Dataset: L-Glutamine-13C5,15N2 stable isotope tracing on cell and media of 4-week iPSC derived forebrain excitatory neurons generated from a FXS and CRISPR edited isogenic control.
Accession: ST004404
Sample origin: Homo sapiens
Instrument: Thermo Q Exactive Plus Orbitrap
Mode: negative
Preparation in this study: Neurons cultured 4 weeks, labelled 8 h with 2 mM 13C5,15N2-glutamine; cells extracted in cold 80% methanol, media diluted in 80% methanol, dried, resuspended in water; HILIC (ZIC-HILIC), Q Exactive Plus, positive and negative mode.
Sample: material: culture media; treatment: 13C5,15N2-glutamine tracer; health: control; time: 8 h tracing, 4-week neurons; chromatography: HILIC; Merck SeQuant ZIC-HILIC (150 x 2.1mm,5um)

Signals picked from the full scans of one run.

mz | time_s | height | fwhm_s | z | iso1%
124.014 | 153 | 1.4e5 | 7 | - | -
99.055 | 153 | 1.4e5 | 26 | - | -
151.039 | 153 | 1.3e5 | 37 | - | -
180.041 | 153 | 1.3e5 | 6 | - | -
141.020 | 153 | 1.3e5 | 10 | - | -
92.013 | 153 | 1.3e5 | 13 | - | -
245.079 | 153 | 1.3e5 | 7 | - | -
278.116 | 153 | 1.3e5 | 19 | - | -
204.052 | 153 | 1.3e5 | 6 | - | -
238.085 | 153 | 1.2e5 | 19 | - | -
188.046 | 153 | 1.2e5 | 6 | - | -
148.070 | 153 | 1.2e5 | 9 | - | -
241.121 | 153 | 1.2e5 | 23 | - | -
71.013 | 153 | 1.2e5 | 10 | - | -
271.095 | 153 | 1.2e5 | 24 | - | -
265.085 | 153 | 1.1e5 | 6 | - | -
256.084 | 153 | 1.0e5 | 20 | - | -
112.003 | 153 | 1.0e5 | 9 | - | -
221.068 | 153 | 9.4e4 | 9 | - | -
148.087 | 153 | 9.0e4 | 12 | - | -
119.024 | 155 | 7.9e5 | 27 | - | -
210.078 | 155 | 7.1e5 | 29 | - | -
214.073 | 155 | 6.3e5 | 27 | - | -
201.078 | 155 | 5.9e5 | 27 | - | -
191.057 | 155 | 5.3e5 | 26 | - | -
174.067 | 155 | 5.0e5 | 27 | - | -
212.094 | 155 | 4.9e5 | 29 | - | -
89.013 | 155 | 4.8e5 | 27 | - | -
203.093 | 155 | 4.7e5 | 27 | - | -
204.089 | 155 | 4.7e5 | 29 | - | -
158.072 | 155 | 4.6e5 | 27 | - | -
169.051 | 155 | 4.3e5 | 24 | - | -
142.040 | 155 | 4.2e5 | 26 | - | -
160.062 | 155 | 4.2e5 | 29 | - | -
191.093 | 155 | 4.1e5 | 27 | - | -
177.041 | 155 | 3.1e5 | 23 | - | -
135.019 | 155 | 3.1e5 | 26 | - | -
218.068 | 155 | 2.5e5 | 24 | - | -
180.077 | 155 | 2.4e5 | 26 | - | -
134.046 | 155 | 2.4e5 | 53 | - | -
